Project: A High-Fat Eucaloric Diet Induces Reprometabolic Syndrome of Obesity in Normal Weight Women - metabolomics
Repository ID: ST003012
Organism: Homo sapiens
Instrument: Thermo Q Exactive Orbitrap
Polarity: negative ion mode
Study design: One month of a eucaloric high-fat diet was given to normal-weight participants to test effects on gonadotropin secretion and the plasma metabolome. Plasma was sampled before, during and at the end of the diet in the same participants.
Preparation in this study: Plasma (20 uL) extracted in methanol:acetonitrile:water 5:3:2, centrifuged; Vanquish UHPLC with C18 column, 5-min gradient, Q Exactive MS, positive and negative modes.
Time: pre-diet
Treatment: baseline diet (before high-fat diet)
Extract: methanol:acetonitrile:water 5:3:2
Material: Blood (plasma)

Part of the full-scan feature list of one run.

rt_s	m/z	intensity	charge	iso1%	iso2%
100	450.923	2.7e4	-	-	-
100	558.866	2.7e4	-	-	-
100	476.900	2.6e4	-	-	-
100	346.917	2.4e4	-	-	-
100	582.827	2.4e4	-	-	-
100	372.938	2.2e4	-	-	-
100	158.006	2.2e4	-	-	-
100	596.843	2.0e4	-	-	-
100	330.943	2.0e4	-	-	-
101	210.962	2.7e5	-	-	-
101	294.924	2.0e5	-	-	-
101	338.930	1.8e5	-	-	-
101	240.952	1.5e5	-	-	-
101	254.968	1.4e5	-	-	-
101	392.902	1.3e5	-	-	-
101	264.935	1.1e5	-	-	-
101	362.912	9.1e4	-	-	-
101	280.945	8.9e4	-	-	-
101	460.889	5.2e4	-	-	-
101	422.892	4.6e4	-	-	-
101	432.894	4.4e4	-	-	-
101	490.879	4.3e4	-	-	-
101	394.898	3.6e4	-	-	-
101	340.928	3.4e4	-	-	-
101	462.884	3.1e4	-	-	-
101	446.874	2.8e4	-	-	-
101	354.943	2.6e4	-	-	-
101	498.866	2.4e4	-	-	-
101	242.950	2.3e4	-	-	-
101	514.839	2.2e4	-	-	-
101	544.850	2.0e4	-	-	-
101	137.995	2.0e4	-	-	-
101	430.878	1.9e4	-	-	-
101	114.979	1.8e5	-	-	-
101	324.914	1.4e5	-	-	-
101	364.907	7.6e4	-	-	-
101	326.912	3.4e4	-	-	-
101	143.969	3.0e4	-	-	-
101	112.988	2.8e4	-	-	-
101	117.018	2.7e4	-	-	-
101	358.923	2.5e4	-	-	-
101	112.988	2.4e4	-	-	-
101	112.980	2.4e4	-	-	-
101	174.964	2.2e4	-	-	-
101	118.013	2.0e4	-	-	-
101	129.954	1.9e4	-	-	-
101	122.035	1.8e5	-	-	-
101	226.936	1.1e5	-	-	-
101	310.898	1.0e5	-	-	-
101	158.969	1.0e5	-	-	-
101	266.929	1.0e5	-	-	-
101	350.891	9.4e4	-	-	-
101	296.883	8.8e4	-	-	-
101	334.917	8.2e4	-	-	-
101	378.886	8.2e4	-	-	-
101	250.955	7.3e4	-	-	-
101	418.879	5.2e4	-	-	-
101	282.903	5.0e4	-	-	-
101	408.876	4.1e4	-	-	-
101	434.852	3.9e4	-	-	-
101	296.920	3.6e4	-	-	-
101	380.882	3.5e4	-	-	-
101	366.865	3.4e4	-	-	-
101	476.863	3.4e4	-	-	-
101	448.868	3.4e4	-	-	-
101	500.824	3.1e4	-	-	-
101	462.848	2.6e4	-	-	-
101	400.889	2.6e4	-	-	-
101	362.891	2.5e4	-	-	-
101	430.899	2.2e4	-	-	-
102	144.953	2.0e5	-	-	-
102	192.957	1.7e5	-	-	-
102	196.946	1.6e5	-	-	-
102	280.909	1.4e5	-	-	-
102	76.987	1.2e5	-	-	-
102	252.914	1.1e5	-	-	-
102	218.963	1.1e5	-	-	-
102	229.059	1.0e5	-	-	-
102	336.875	8.6e4	-	-	-
102	236.939	8.4e4	-	-	-
102	334.860	7.8e4	-	-	-
102	182.967	6.7e4	-	-	-
102	268.888	6.6e4	-	-	-
102	264.914	5.7e4	-	-	-
102	364.870	5.5e4	-	-	-
102	348.875	5.4e4	-	-	-
102	200.889	5.0e4	-	-	-
102	332.901	4.7e4	-	-	-
102	348.896	4.3e4	-	-	-
102	402.847	4.2e4	-	-	-
102	418.821	3.9e4	-	-	-
102	394.860	3.8e4	-	-	-
102	420.837	3.8e4	-	-	-
102	416.863	3.5e4	-	-	-
102	280.888	3.4e4	-	-	-
102	184.925	3.4e4	-	-	-
102	404.863	3.3e4	-	-	-
102	486.809	3.2e4	-	-	-
102	352.849	3.0e4	-	-	-
102	198.941	3.0e4	-	-	-
102	276.919	2.8e4	-	-	-
102	402.904	2.7e4	-	-	-
102	386.873	2.6e4	-	-	-
102	278.930	2.6e4	-	-	-
102	344.907	2.6e4	-	-	-
102	360.881	2.5e4	-	-	-
102	432.837	2.4e4	-	-	-
102	470.835	2.4e4	-	-	-
102	106.013	2.3e4	-	-	-
102	260.945	2.2e4	-	-	-
102	100.963	2.9e5	-	-	-
102	212.921	9.8e4	-	-	-
102	266.872	8.8e4	-	-	-
102	318.885	7.7e4	-	-	-
102	320.901	6.8e4	-	-	-
102	118.929	4.3e4	-	-	-
102	262.904	4.0e4	-	-	-
102	330.891	3.5e4	-	-	-
102	306.865	3.5e4	-	-	-
102	350.833	3.4e4	-	-	-
102	304.928	3.3e4	-	-	-
102	354.896	3.0e4	-	-	-
102	114.030	2.4e4	-	-	-
102	252.896	2.4e4	-	-	-
102	374.852	2.3e4	-	-	-
102	102.961	2.2e4	-	-	-
102	346.865	2.1e4	-	-	-
103	178.941	4.6e5	-	-	-
103	250.898	1.6e5	-	-	-
103	168.951	1.0e5	-	-	-
103	180.939	4.2e4	-	-	-
103	300.860	2.3e4	-	-	-
103	182.910	2.2e4	-	-	-
103	159.102	1.4e5	-	-	-
103	229.144	9.0e4	-	-	-
103	222.903	5.9e4	-	-	-
103	284.886	4.4e4	-	-	-
103	160.949	3.7e4	-	-	-
103	130.086	2.8e4	-	-	-
103	316.927	2.4e4	-	-	-
103	149.060	3.8e5	-	-	-
103	256.920	1.2e5	-	-	-
103	216.898	7.4e4	-	-	-
103	257.066	7.3e4	-	-	-
103	168.989	7.3e4	-	-	-
103	141.029	6.3e4	-	-	-
103	270.935	5.6e4	-	-	-
103	302.912	5.0e4	-	-	-
103	290.891	4.2e4	-	-	-
103	97.003	3.3e4	-	-	-
103	188.902	2.7e4	-	-	-
103	139.014	2.7e4	-	-	-
104	171.102	4.2e5	1	10	-
104	125.034	3.0e5	-	-	-
104	214.145	2.7e5	-	-	-
104	111.019	2.2e5	-	-	-
104	234.924	1.9e5	-	-	-
104	232.059	1.6e5	-	-	-
104	200.923	1.6e5	-	-	-
104	213.085	1.1e5	-	-	-
104	150.946	1.0e5	-	-	-
104	206.929	1.0e5	-	-	-
104	96.959	8.9e4	-	-	-
104	138.030	8.8e4	-	-	-
104	123.019	8.7e4	-	-	-
104	150.030	7.3e4	-	-	-
104	166.936	5.9e4	-	-	-
104	134.046	5.7e4	-	-	-
104	248.940	5.5e4	-	-	-
104	73.039	5.5e4	-	-	-
104	183.102	5.5e4	-	-	-
104	73.015	4.9e4	-	-	-
104	194.936	4.0e4	-	-	-
104	128.045	3.8e4	-	-	-
104	177.967	3.8e4	-	-	-
104	170.056	3.5e4	-	-	-
104	215.129	3.5e4	-	-	-
104	294.875	3.5e4	-	-	-
104	246.929	2.9e4	-	-	-
104	268.912	2.7e4	-	-	-
104	157.086	4.0e5	-	-	-
104	287.044	2.6e5	-	-	-
104	262.621	2.5e5	-	-	-
104	245.067	2.1e5	-	-	-
104	178.066	1.5e5	-	-	-
104	127.112	1.4e5	-	-	-
104	154.061	1.4e5	-	-	-
104	129.029	1.3e5	-	-	-
104	245.139	1.3e5	-	-	-
104	169.086	1.1e5	-	-	-
104	321.148	1.0e5	-	-	-
104	143.045	8.5e4	-	-	-
104	235.974	8.5e4	-	-	-
104	226.068	6.4e4	-	-	-
104	193.073	6.1e4	-	-	-
104	164.071	5.7e4	-	-	-
104	221.958	5.7e4	-	-	-
104	219.077	5.4e4	-	-	-
104	168.041	4.9e4	-	-	-
104	182.056	3.7e4	-	-	-
104	176.046	3.6e4	-	-	-
104	156.040	3.4e4	-	-	-
104	167.045	3.3e4	-	-	-
104	109.003	2.4e4	-	-	-
104	180.041	2.2e4	-	-	-
105	271.070	3.7e5	1	14	-
105	107.024	3.4e5	-	-	-
105	241.038	1.8e5	-	-	-
105	299.071	1.7e5	-	-	-
105	243.160	1.6e5	-	-	-
105	541.266	1.2e5	-	-	-
105	119.024	1.0e5	-	-	-
105	309.026	9.6e4	-	-	-
105	126.030	8.1e4	-	-	-
105	116.049	7.3e4	-	-	-
105	301.060	7.0e4	-	-	-
105	293.052	6.8e4	-	-	-
105	120.019	6.3e4	-	-	-
105	135.030	4.9e4	-	-	-
105	227.040	4.8e4	-	-	-
105	153.030	3.0e4	-	-	-
105	162.030	2.7e4	-	-	-
105	245.049	4.6e5	-	-	-
105	136.050	4.6e5	1	6	-
105	122.035	4.3e5	1	9	-
105	385.170	3.4e5	-	-	-
105	311.666	2.3e5	-	-	-
105	121.039	2.1e5	-	-	-
105	108.019	2.0e5	-	-	-
105	140.045	1.9e5	-	-	-
105	241.145	1.9e5	-	-	-
105	539.251	1.4e5	-	-	-
105	152.046	1.3e5	-	-	-
105	185.074	1.3e5	-	-	-
105	98.035	1.2e5	-	-	-
105	166.061	1.1e5	-	-	-
105	247.137	9.3e4	-	-	-
105	169.061	9.1e4	-	-	-
105	151.050	8.6e4	-	-	-
105	94.028	8.4e4	-	-	-
105	227.129	7.5e4	-	-	-
105	137.046	6.3e4	-	-	-
105	135.019	6.0e4	-	-	-
105	67.029	5.8e4	-	-	-
105	84.019	5.7e4	-	-	-
105	191.057	5.5e4	-	-	-
105	85.039	4.6e4	-	-	-
105	94.040	4.5e4	-	-	-
105	151.062	4.3e4	-	-	-
105	155.107	4.3e4	-	-	-
105	79.029	3.7e4	-	-	-
105	69.016	3.5e4	-	-	-
105	165.041	3.5e4	-	-	-
105	66.008	3.4e4	-	-	-
105	132.019	2.5e4	-	-	-
105	228.160	2.3e5	-	-	-
105	462.178	1.2e5	-	-	-
105	235.117	9.6e4	-	-	-
105	471.243	7.4e4	-	-	-
105	528.265	7.2e4	-	-	-
105	202.073	4.7e4	-	-	-
105	192.077	3.6e4	-	-	-
105	175.072	2.7e4	-	-	-
105	188.057	2.6e4	-	-	-
106	383.154	4.3e5	1	20	-
106	279.615	1.9e5	-	-	-
106	141.127	1.3e5	-	-	-
106	179.057	7.3e4	-	-	-
106	313.120	7.2e4	-	-	-
106	201.113	7.1e4	-	-	-
106	387.185	7.0e4	-	-	-
106	181.086	6.8e4	-	-	-
106	261.631	5.9e4	-	-	-
106	146.101	4.0e4	-	-	-
106	567.319	4.0e4	-	-	-
106	243.909	3.5e4	-	-	-
106	280.622	4.8e5	-	-	-
106	267.124	3.5e5	-	-	-
106	141.091	3.1e5	-	-	-
106	171.048	2.5e5	1	14	-
106	131.081	2.2e5	-	-	-
106	261.153	1.5e5	-	-	-
106	241.092	1.5e5	-	-	-
106	210.913	1.1e5	-	-	-
106	234.976	9.8e4	-	-	-
106	237.062	8.9e4	-	-	-
106	160.051	8.3e4	-	-	-
106	505.209	7.5e4	-	-	-
106	252.100	7.4e4	-	-	-
106	255.160	7.1e4	-	-	-
106	152.938	6.9e4	-	-	-
106	178.933	5.8e4	-	-	-
106	81.044	5.8e4	-	-	-
106	123.979	5.3e4	-	-	-
106	283.155	5.0e4	-	-	-
106	197.118	4.7e4	-	-	-
106	206.944	4.7e4	-	-	-
106	159.113	4.0e4	-	-	-
106	249.080	4.0e4	-	-	-
106	253.145	4.0e4	-	-	-
106	278.901	4.0e4	-	-	-
106	117.045	3.9e4	-	-	-
106	257.925	3.8e4	-	-	-
106	216.918	3.8e4	-	-	-
106	174.066	3.7e4	-	-	-
106	156.077	3.6e4	-	-	-
106	413.201	3.4e5	-	-	-
106	148.051	3.4e5	-	-	-
106	163.062	2.1e5	-	-	-
106	512.269	1.2e5	1	40	-
106	116.024	1.1e5	-	-	-
106	240.161	9.4e4	-	-	-
106	133.040	8.0e4	-	-	-
106	132.922	7.5e4	-	-	-
106	195.086	7.5e4	-	-	-
106	204.913	7.0e4	-	-	-
106	125.054	5.2e4	-	-	-
106	112.050	5.2e4	-	-	-
106	113.071	5.1e4	-	-	-
106	189.058	4.3e4	-	-	-
106	201.078	3.9e4	-	-	-
106	172.062	3.9e4	-	-	-
106	236.971	3.6e4	-	-	-
106	255.108	3.5e4	-	-	-
106	133.059	3.4e4	-	-	-
106	192.082	3.2e4	-	-	-
106	119.060	2.9e4	-	-	-
107	298.943	2.4e5	-	-	-
107	100.984	1.6e5	-	-	-
107	240.945	1.5e5	-	-	-
107	464.302	1.5e5	-	-	-
107	275.169	1.2e5	-	-	-
107	220.941	9.3e4	-	-	-
107	256.628	8.6e4	-	-	-
107	125.071	8.0e4	-	-	-
107	163.967	7.2e4	-	-	-
107	211.134	6.7e4	-	-	-
107	313.079	5.0e4	-	-	-
107	158.126	4.8e4	-	-	-
107	183.138	4.8e4	-	-	-
107	126.055	4.8e4	-	-	-
107	214.939	4.1e4	-	-	-
107	176.983	4.0e5	-	-	-
107	244.908	3.7e5	-	-	-
107	246.905	3.4e5	-	-	-
107	199.133	3.3e5	1	13	-
107	354.102	2.5e5	-	-	-
107	152.977	2.3e5	-	-	-
107	95.979	2.2e5	-	-	-
107	184.949	1.7e5	-	-	-
107	173.957	1.7e5	-	-	-
107	174.954	1.5e5	-	-	-
107	138.909	1.4e5	-	-	-
107	156.920	1.3e5	-	-	-
107	248.902	1.2e5	-	-	-
107	627.376	1.1e5	-	-	-
107	497.276	1.1e5	-	-	-
107	283.192	1.1e5	-	-	-
107	156.954	1.0e5	-	-	-
107	266.889	9.1e4	-	-	-
107	264.891	8.6e4	-	-	-
107	116.922	8.6e4	-	-	-
107	371.190	8.5e4	-	-	-
107	253.057	7.7e4	-	-	-
107	222.872	6.9e4	-	-	-
107	529.206	6.6e4	-	-	-
107	171.077	6.5e4	-	-	-
107	232.925	6.4e4	-	-	-
107	178.962	6.3e4	-	-	-
107	232.979	5.9e4	-	-	-
107	235.046	5.7e4	-	-	-
107	220.965	5.1e4	-	-	-
107	194.876	4.7e4	-	-	-
107	200.104	4.6e4	-	-	-
107	150.961	4.6e4	-	-	-
107	268.639	4.5e4	-	-	-
108	159.084	1.6e5	-	-	-
108	257.176	9.7e4	-	-	-
108	310.839	6.8e4	-	-	-
108	333.211	6.0e4	-	-	-
108	232.966	5.2e4	-	-	-
108	499.293	5.2e4	-	-	-
108	156.056	3.8e4	-	-	-
108	124.039	3.6e4	-	-	-
108	115.029	3.0e4	-	-	-
108	137.071	2.9e4	-	-	-
108	227.041	3.3e5	-	-	-
108	76.968	3.1e5	-	-	-
108	213.149	2.4e5	-	-	-
108	169.159	1.9e5	-	-	-
108	215.165	1.8e5	-	-	-
108	167.019	1.7e5	-	-	-
108	282.208	1.4e5	-	-	-
108	148.039	1.3e5	-	-	-
108	194.940	1.3e5	-	-	-
108	289.184	1.2e5	-	-	-
108	213.025	1.2e5	-	-	-
108	347.226	9.5e4	-	-	-
108	498.291	8.7e4	-	-	-
108	132.044	6.0e4	-	-	-
